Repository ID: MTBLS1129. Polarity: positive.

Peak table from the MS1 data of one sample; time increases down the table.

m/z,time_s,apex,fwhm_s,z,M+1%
213.890,638,5.8e3,2,-,-
172.957,638,4.9e4,3,-,-
142.977,638,4.6e4,9,-,-
90.508,638,2.6e4,5,-,-
225.911,638,2.5e4,3,1,23
247.167,638,2.0e4,4,-,-
184.002,638,1.9e4,9,-,-
111.984,638,1.9e4,14,-,-
115.964,638,1.7e4,7,-,-
125.083,638,1.2e4,6,-,-
278.891,638,1.1e4,3,-,-
186.956,638,1.1e4,6,-,-
279.092,638,8.6e3,17,1,22
163.098,638,8.6e3,6,-,-
99.513,638,8.4e3,5,-,-
149.083,638,7.4e3,6,-,-
127.968,638,7.1e3,4,-,-
245.914,638,5.6e3,4,-,-
101.951,638,5.6e3,9,-,-
209.938,638,5.3e3,2,-,-
201.976,638,5.1e3,4,-,-
124.088,639,6.0e4,5,-,-
258.887,639,1.5e4,30,-,-
156.985,639,8.5e3,5,-,-
149.957,639,7.6e3,8,-,-
237.866,639,7.0e3,3,-,-
68.994,639,1.4e4,17,-,-
129.954,639,7.7e3,40,-,-
223.990,639,6.0e3,8,-,-
118.066,640,1.4e4,10,1,9
236.942,640,8.8e3,2,-,-
89.508,640,4.2e4,19,-,-
169.978,640,2.9e4,25,-,-
81.522,640,2.9e4,8,-,-
247.894,640,1.9e4,7,-,-
61.009,640,1.0e4,8,-,-
126.957,640,9.1e3,36,-,-
219.899,641,3.1e4,10,-,-
275.888,641,1.6e4,6,-,-
392.815,641,1.3e4,7,-,-
176.972,641,8.3e3,16,-,-
123.041,641,1.6e4,15,-,-
82.015,641,7.6e3,14,-,-
244.949,641,5.4e3,4,-,-
97.992,642,6.5e4,15,-,-
260.925,642,2.3e4,11,-,-
248.904,642,6.0e3,8,-,-
156.041,642,7.7e3,11,-,-
237.910,642,5.9e3,5,-,-
112.957,642,2.7e4,14,-,-
167.013,642,2.2e4,17,-,-
272.936,642,7.9e3,6,-,-
236.939,642,1.0e4,54,-,-
273.955,642,5.9e3,6,-,-
297.876,643,9.3e3,11,-,-
171.994,643,1.6e4,23,-,-
89.941,643,5.1e3,12,-,-
208.945,644,3.2e4,15,-,-
148.978,646,5.9e3,16,-,-
302.927,648,7.3e3,16,-,-
218.977,649,1.3e4,7,-,-
261.898,649,5.4e3,8,-,-
259.892,649,5.5e3,6,-,-
98.513,650,8.0e3,22,-,-
177.951,651,1.3e4,44,-,-
259.895,651,7.4e3,3,-,-
230.893,652,1.8e4,2,-,-
318.899,652,8.7e3,24,1,12
260.925,653,7.6e3,13,-,-
114.074,654,1.3e4,22,-,-
248.900,654,5.7e3,8,-,-
218.154,654,6.2e3,2,-,-
154.991,655,6.9e4,32,-,-
334.871,655,6.1e3,25,-,-
276.895,655,8.7e3,25,-,-
261.898,655,5.6e3,22,-,-
279.096,655,7.0e3,2,1,24
230.889,656,1.7e4,11,-,-
323.878,656,5.5e3,18,-,-
111.971,657,1.3e4,23,-,-
114.966,657,1.1e4,40,-,-
234.946,658,7.3e3,11,-,-
88.952,660,2.1e4,2,-,-
88.022,660,1.1e4,1,-,-
350.834,660,1.0e4,2,-,-
100.112,660,9.8e3,2,-,-
131.086,660,9.7e3,1,-,-
77.038,660,9.4e3,1,-,-
280.097,660,7.2e3,2,-,-
368.847,660,5.8e3,2,-,-
182.985,660,4.3e4,25,-,-
287.889,660,2.1e4,25,-,-
200.996,660,1.2e4,32,-,-
218.977,660,9.8e3,3,-,-
259.895,661,9.2e3,17,-,-
145.957,662,5.7e3,33,-,-
234.946,663,6.6e3,3,1,15
142.973,664,1.2e4,4,-,-
142.082,664,1.0e4,23,-,-
111.968,665,9.9e3,4,-,-
